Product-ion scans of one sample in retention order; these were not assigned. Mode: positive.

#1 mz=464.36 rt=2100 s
359.0279 ... 50, 301.0590 ... 42, 300.0622 ... 62, 299.0614 ... 209, 255.2315 ... 999, 225.0424 ... 115, 223.0635 ... 138, 172.1412 ... 75, 171.1378 ... 613, 167.0553 ... 45

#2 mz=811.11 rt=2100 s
566.5228 ... 88, 565.5187 ... 166, 564.5069 ... 65, 563.5033 ... 101, 552.5069 ... 188, 551.5029 ... 447, 550.4898 ... 97, 549.4872 ... 193, 539.4932 ... 102, 538.4905 ... 463, 537.4874 ... 999, 536.4766 ... 147, 535.4714 ... 212, 524.4760 ... 141, 523.4718 ... 303, 521.4578 ... 59, 510.4605 ... 70, 509.4558 ... 158, 314.2763 ... 63, 313.2736 ... 183, 309.2784 ... 70, 307.2628 ... 147, 300.0624 ... 78, 299.2576 ... 119, 299.0612 ... 258, 285.2422 ... 72, 283.2628 ... 83, 255.2314 ... 60, 239.2367 ... 184, 233.1743 ... 115, 227.2004 ... 59, 225.2211 ... 123, 219.2105 ... 82, 211.2057 ... 92, 177.1122 ... 54, 175.1329 ... 228

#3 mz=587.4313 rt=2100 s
564.5834 ... 44, 447.2900 ... 45, 307.2667 ... 41, 299.0611 ... 56, 233.1745 ... 184, 228.2038 ... 186, 227.2003 ... 322, 219.2112 ... 46, 176.1360 ... 70, 175.1328 ... 999, 173.0719 ... 49, 159.1381 ... 41, 157.1224 ... 546, 149.1324 ... 44, 135.1168 ... 56, 133.1021 ... 42, 133.0860 ... 75, 125.0000 ... 45

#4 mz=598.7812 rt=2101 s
256.2349 ... 198, 255.2316 ... 999, 233.1746 ... 99, 175.1328 ... 240, 157.1224 ... 118, 133.0861 ... 50

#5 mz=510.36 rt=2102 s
256.2349 ... 187, 255.2316 ... 999, 184.0733 ... 274

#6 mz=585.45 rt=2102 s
255.2321 ... 54, 233.1739 ... 161, 228.2041 ... 181, 227.2004 ... 999, 175.1328 ... 481, 157.1221 ... 237, 133.0861 ... 100

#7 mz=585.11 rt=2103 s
256.2347 ... 48, 255.2318 ... 77, 233.1745 ... 98, 228.2039 ... 181, 227.2004 ... 999, 175.1329 ... 276, 157.1222 ... 126, 133.0859 ... 107

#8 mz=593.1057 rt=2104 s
309.2272 ... 44, 291.2169 ... 54, 286.0071 ... 51, 285.0093 ... 130, 255.2313 ... 180, 233.1745 ... 404, 176.1356 ... 56, 175.1329 ... 999, 159.1374 ... 43, 157.1222 ... 498, 133.0861 ... 46

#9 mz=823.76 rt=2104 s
579.5325 ... 67, 578.5229 ... 89, 577.5177 ... 165, 566.5247 ... 53, 565.5179 ... 135, 564.5049 ... 63, 563.5036 ... 123, 552.5065 ... 331, 551.5025 ... 999, 550.4914 ... 353, 549.4875 ... 534, 538.4890 ... 64, 537.4873 ... 195, 535.4729 ... 77, 524.4743 ... 139, 523.4714 ... 281, 521.4564 ... 48, 340.3231 ... 61, 314.2763 ... 110, 313.2734 ... 339, 311.2568 ... 58, 307.2626 ... 62, 299.2579 ... 57, 299.0612 ... 95, 285.2421 ... 76, 283.2622 ... 52, 265.2520 ... 53, 240.2397 ... 46, 239.2367 ... 258, 237.2213 ... 88, 225.2211 ... 42, 221.2267 ... 43, 219.2106 ... 126, 211.2056 ... 80, 175.1330 ... 122

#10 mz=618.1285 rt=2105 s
486.3933 ... 50, 362.1392 ... 60, 309.2785 ... 79, 307.2631 ... 77, 300.0625 ... 41, 299.0614 ... 132, 296.1735 ... 50, 295.1691 ... 182, 291.2162 ... 49, 281.1521 ... 129, 240.1095 ... 129, 239.1064 ... 999, 233.1747 ... 212, 227.2003 ... 68, 177.1637 ... 40, 176.1362 ... 47, 175.1328 ... 486, 163.1480 ... 60, 159.1379 ... 55, 157.1223 ... 241, 149.1324 ... 83, 135.1170 ... 82, 135.0805 ... 144, 133.0860 ... 174

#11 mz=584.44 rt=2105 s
313.2729 ... 41, 256.2354 ... 73, 255.2317 ... 100, 228.2039 ... 163, 227.2005 ... 999, 175.1330 ... 59, 133.0860 ... 69

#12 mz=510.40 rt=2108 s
256.2350 ... 177, 255.2316 ... 999, 184.0733 ... 480

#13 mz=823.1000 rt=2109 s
579.5345 ... 73, 578.5218 ... 110, 577.5193 ... 210, 565.5182 ... 138, 564.5029 ... 67, 563.5050 ... 152, 552.5058 ... 273, 551.5027 ... 999, 550.4903 ... 415, 549.4873 ... 803, 547.4739 ... 83, 538.4891 ... 67, 537.4880 ... 225, 535.4713 ... 92, 524.4751 ... 150, 523.4718 ... 404, 521.4560 ... 141, 340.3215 ... 211, 339.2897 ... 61, 327.2883 ... 61, 314.2767 ... 129, 313.2733 ... 423, 311.2585 ... 96, 307.2621 ... 104, 299.2577 ... 90, 299.0609 ... 242, 285.2413 ... 114, 283.2620 ... 117, 265.2517 ... 76, 239.2369 ... 243, 237.2213 ... 119, 233.1747 ... 64, 225.2207 ... 61, 219.2105 ... 204, 211.2055 ... 105, 175.1329 ... 185

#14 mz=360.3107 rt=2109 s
343.3033 ... 148, 342.2999 ... 642, 341.3232 ... 57, 340.3206 ... 496, 302.1958 ... 153, 284.2655 ... 41, 283.2627 ... 573, 255.2318 ... 96, 202.1071 ... 186, 169.0681 ... 48, 140.1433 ... 80, 129.0185 ... 145, 123.1170 ... 466, 122.0814 ... 855, 116.0709 ... 41, 109.1016 ... 66, 104.0710 ... 999, 102.0917 ... 879, 97.1017 ... 58, 95.0860 ... 127, 86.0605 ... 228, 85.1018 ... 48, 85.0655 ... 72, 84.0813 ... 77, 83.0860 ... 88, 81.0705 ... 247, 71.0862 ... 105, 69.0706 ... 75, 67.0549 ... 67, 62.0608 ... 127, 58.0659 ... 43, 57.0707 ... 174, 57.0343 ... 87, 56.0503 ... 167

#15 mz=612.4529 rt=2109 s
299.0610 ... 65, 285.0094 ... 54, 269.2471 ... 42, 256.2350 ... 178, 255.2316 ... 999, 233.1742 ... 87, 228.2034 ... 41, 227.2004 ... 309, 175.1329 ... 207, 157.1222 ... 107, 133.0860 ... 75

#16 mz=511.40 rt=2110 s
256.2350 ... 200, 255.2316 ... 999, 184.0733 ... 217

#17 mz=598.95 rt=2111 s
299.0594 ... 63, 256.2349 ... 229, 255.2315 ... 999, 251.1860 ... 55, 233.1747 ... 198, 175.1328 ... 440, 157.1222 ... 188, 133.0861 ... 80

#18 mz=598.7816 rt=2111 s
563.3765 ... 47, 505.3334 ... 54, 447.2935 ... 51, 367.2675 ... 41, 309.2266 ... 57, 299.0604 ... 49, 291.2172 ... 64, 256.2354 ... 229, 255.2316 ... 999, 234.1776 ... 59, 233.1747 ... 365, 227.1999 ... 53, 215.1643 ... 43, 176.1358 ... 102, 175.1329 ... 779, 159.1378 ... 88, 157.1223 ... 344, 133.0859 ... 111

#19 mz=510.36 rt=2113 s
256.2349 ... 195, 255.2316 ... 999, 184.0733 ... 264

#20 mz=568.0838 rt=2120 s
425.8275 ... 70, 407.8163 ... 43, 269.2468 ... 71, 257.2477 ... 45, 256.2351 ... 185, 255.2316 ... 999, 233.1743 ... 46, 228.2039 ... 69, 227.2004 ... 509, 175.1329 ... 193, 157.1224 ... 109, 133.0859 ... 98

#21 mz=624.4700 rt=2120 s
299.0614 ... 51, 255.2315 ... 157, 233.1743 ... 42, 200.1726 ... 148, 199.1693 ... 999, 175.1328 ... 90, 172.1412 ... 94, 171.1380 ... 908, 157.1221 ... 47, 133.0859 ... 55

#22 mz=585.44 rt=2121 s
299.0610 ... 40, 233.1752 ... 99, 228.2038 ... 197, 227.2003 ... 999, 175.1328 ... 381, 157.1221 ... 170, 133.0860 ... 89

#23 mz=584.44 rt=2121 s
299.0613 ... 40, 255.2316 ... 106, 228.2038 ... 156, 227.2004 ... 999, 175.1330 ... 51, 133.0860 ... 84

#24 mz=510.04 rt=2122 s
256.2349 ... 183, 255.2316 ... 999, 184.0733 ... 135

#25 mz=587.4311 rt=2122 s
309.2779 ... 69, 307.2622 ... 121, 299.0605 ... 138, 255.2324 ... 48, 251.1853 ... 51, 233.1742 ... 284, 228.2041 ... 252, 227.2003 ... 436, 219.2100 ... 54, 176.1364 ... 77, 175.1329 ... 999, 163.1480 ... 40, 159.1380 ... 42, 157.1223 ... 546, 135.1170 ... 69, 133.0862 ... 237

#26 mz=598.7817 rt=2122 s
563.3756 ... 75, 505.3331 ... 113, 447.2925 ... 95, 389.2521 ... 72, 367.2684 ... 83, 309.2785 ... 45, 309.2264 ... 58, 307.2626 ... 44, 299.0615 ... 102, 291.2160 ... 82, 256.2349 ... 225, 255.2316 ... 999, 251.1848 ... 74, 234.1780 ... 57, 233.1747 ... 401, 227.2003 ... 106, 215.1645 ... 41, 176.1361 ... 104, 175.1329 ... 857, 173.1171 ... 62, 159.1380 ... 89, 158.1256 ... 48, 157.1224 ... 402, 137.1069 ... 47, 133.0860 ... 141

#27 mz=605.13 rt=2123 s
309.2783 ... 62, 307.2628 ... 151, 299.0612 ... 57, 251.1849 ... 44, 237.2211 ... 66, 233.1740 ... 237, 231.1139 ... 51, 219.2104 ... 169, 199.1695 ... 740, 179.0632 ... 48, 175.1329 ... 999, 174.0718 ... 57, 173.1171 ... 53, 171.1379 ... 653, 163.1474 ... 59, 159.1378 ... 42, 157.1222 ... 497, 149.1324 ... 80, 135.1170 ... 160, 133.0860 ... 150

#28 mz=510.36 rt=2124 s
256.2348 ... 192, 255.2316 ... 999, 184.0733 ... 126

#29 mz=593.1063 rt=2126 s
307.2631 ... 44, 299.0616 ... 188, 291.2149 ... 49, 285.0083 ... 127, 255.2314 ... 487, 251.1843 ... 49, 237.2205 ... 43, 234.1783 ... 47, 233.1741 ... 415, 219.2100 ... 60, 176.1359 ... 98, 175.1328 ... 999, 173.1185 ... 43, 159.1381 ... 107, 157.1221 ... 494, 149.1324 ... 103, 135.1170 ... 102, 133.0862 ... 162

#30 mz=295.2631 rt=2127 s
283.0302 ... 165, 253.8801 ... 270, 245.2261 ... 226, 226.8935 ... 146, 193.0157 ... 240, 175.1479 ... 167, 175.0052 ... 178, 163.1480 ... 176, 161.1325 ... 244, 150.9688 ... 160, 149.1324 ... 235, 148.9895 ... 337, 147.1168 ... 277, 137.1323 ... 152, 135.1168 ... 299, 133.1012 ... 341, 130.9791 ... 265, 123.1170 ... 345, 121.1014 ... 391, 119.0857 ... 244, 111.1171 ... 187, 109.1015 ... 673, 107.0858 ... 290, 105.0703 ... 170, 97.1016 ... 599, 97.0652 ... 145, 95.0860 ... 999, 93.0704 ... 280, 90.9482 ... 196, 83.0861 ... 680, 81.0705 ... 966, 71.0863 ... 239, 69.0706 ... 830, 67.0550 ... 489, 57.0707 ... 412, 55.0551 ... 244

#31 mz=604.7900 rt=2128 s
505.3410 ... 59, 447.2935 ... 48, 399.9538 ... 47, 307.2639 ... 82, 299.0612 ... 86, 291.2184 ... 43, 260.1548 ... 40, 233.1746 ... 419, 219.2101 ... 64, 175.1328 ... 999, 173.1174 ... 52, 173.0714 ... 41, 159.1381 ... 70, 157.1225 ... 541, 149.1329 ... 45, 135.1172 ... 63, 133.0859 ... 156

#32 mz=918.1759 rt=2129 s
309.2255 ... 59, 307.2625 ... 43, 299.0611 ... 105, 291.2164 ... 65, 264.2677 ... 101, 251.1852 ... 40, 234.1774 ... 56, 233.1745 ... 342, 215.1646 ... 43, 176.1361 ... 81, 175.1329 ... 999, 173.1174 ... 64, 173.0596 ... 56, 159.1381 ... 137, 158.1257 ... 52, 157.1223 ... 581, 149.1326 ... 43, 149.0234 ... 62, 135.1170 ... 67, 133.0859 ... 175

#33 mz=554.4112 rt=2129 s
356.0701 ... 78, 355.0689 ... 182, 341.3227 ... 45, 340.3204 ... 183, 300.0617 ... 44, 299.0616 ... 136, 285.0091 ... 147, 283.2623 ... 49, 256.2354 ... 207, 255.2316 ... 999, 227.1998 ... 52, 225.0414 ... 54, 223.0638 ... 125, 175.1333 ... 106, 171.1380 ... 42, 133.0859 ... 71, 123.1173 ... 50, 117.0912 ... 142, 115.0757 ... 114

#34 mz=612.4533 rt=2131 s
367.2698 ... 48, 299.0598 ... 44, 256.2350 ... 190, 255.2317 ... 999, 233.1747 ... 198, 227.2005 ... 190, 176.1361 ... 65, 175.1329 ... 582, 159.1382 ... 58, 157.1223 ... 296

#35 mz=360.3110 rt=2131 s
343.3036 ... 115, 342.3001 ... 503, 340.3208 ... 310, 340.2836 ... 68, 302.1959 ... 72, 283.2630 ... 345, 255.2320 ... 115, 232.0752 ... 53, 227.1997 ... 51, 202.1072 ... 90, 140.1435 ... 43, 129.0185 ... 172, 123.1172 ... 315, 123.0853 ... 44, 122.0815 ... 770, 109.1016 ... 46, 105.0746 ... 45, 104.0711 ... 999, 102.0918 ... 575, 95.0859 ... 105, 86.0607 ... 211, 85.1017 ... 42, 85.0655 ... 40, 84.0814 ... 62, 83.0863 ... 69, 81.0705 ... 188, 71.0863 ... 86, 69.0706 ... 60, 67.0550 ... 50, 62.0608 ... 82, 57.0707 ... 130, 57.0343 ... 68, 56.0504 ... 195

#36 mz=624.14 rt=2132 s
621.4193 ... 55, 563.3757 ... 42, 505.3326 ... 58, 447.2924 ... 54, 389.2498 ... 44, 307.2639 ... 45, 299.0614 ... 68, 291.2166 ... 52, 281.2474 ... 77, 255.2315 ... 88, 233.1745 ... 225, 200.1725 ... 125, 199.1692 ... 999, 176.1362 ... 46, 175.1329 ... 468, 173.0715 ... 48, 172.1412 ... 112, 171.1379 ... 888, 159.1381 ... 46, 157.1223 ... 184, 133.0861 ... 95

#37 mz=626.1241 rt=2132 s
621.4152 ... 44, 505.3356 ... 52, 447.2924 ... 41, 362.1390 ... 49, 307.2638 ... 44, 299.0616 ... 85, 281.2463 ... 49, 255.2318 ... 145, 233.1745 ... 117, 227.2004 ... 999, 202.0923 ... 51, 200.1727 ... 147, 199.1693 ... 757, 175.1329 ... 294, 173.0717 ... 52, 172.1411 ... 92, 171.1379 ... 627, 157.1222 ... 155, 133.0860 ... 114

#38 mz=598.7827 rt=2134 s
563.3751 ... 71, 505.3341 ... 55, 447.2926 ... 58, 389.2486 ... 51, 367.2681 ... 77, 309.2265 ... 68, 307.2619 ... 68, 299.0615 ... 172, 291.2157 ... 77, 257.2389 ... 52, 256.2351 ... 268, 255.2317 ... 999, 251.1852 ... 64, 234.1775 ... 40, 233.1746 ... 409, 227.2005 ... 118, 215.1643 ... 41, 176.1363 ... 93, 175.1329 ... 896, 173.1173 ... 46, 159.1379 ... 83, 157.1224 ... 390, 133.0861 ... 186

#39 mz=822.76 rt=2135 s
579.5372 ... 57, 578.5221 ... 86, 577.5181 ... 200, 565.5181 ... 144, 564.5068 ... 75, 563.5020 ... 146, 552.5060 ... 197, 551.5028 ... 999, 550.4907 ... 410, 549.4874 ... 920, 547.4726 ... 90, 537.4878 ... 190, 535.4742 ... 82, 524.4765 ... 141, 523.4716 ... 364, 522.4619 ... 61, 521.4570 ... 128, 340.3214 ... 83, 339.2880 ... 62, 327.2886 ... 54, 314.2771 ... 118, 313.2735 ... 487, 311.2582 ... 113, 307.2615 ... 79, 299.2571 ... 85, 299.0613 ... 135, 285.2420 ... 98, 265.2526 ... 86, 247.2419 ... 57, 239.2368 ... 264, 237.2210 ... 128, 225.2214 ... 52, 221.2263 ... 51, 219.2106 ... 174, 211.2051 ... 103, 175.1332 ... 101

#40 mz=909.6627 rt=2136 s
300.0622 ... 56, 299.0615 ... 302, 233.1747 ... 209, 176.1362 ... 99, 175.1330 ... 999, 173.0600 ... 57, 169.0261 ... 92, 159.1380 ... 127, 158.1259 ... 53, 157.1222 ... 609, 135.1169 ... 58, 133.0859 ... 244

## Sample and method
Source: Theonella swinhoei
MS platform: Q Exactive
Preparation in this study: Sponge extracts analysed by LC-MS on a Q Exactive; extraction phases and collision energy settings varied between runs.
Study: Theonella swinhoei (white chemotype)
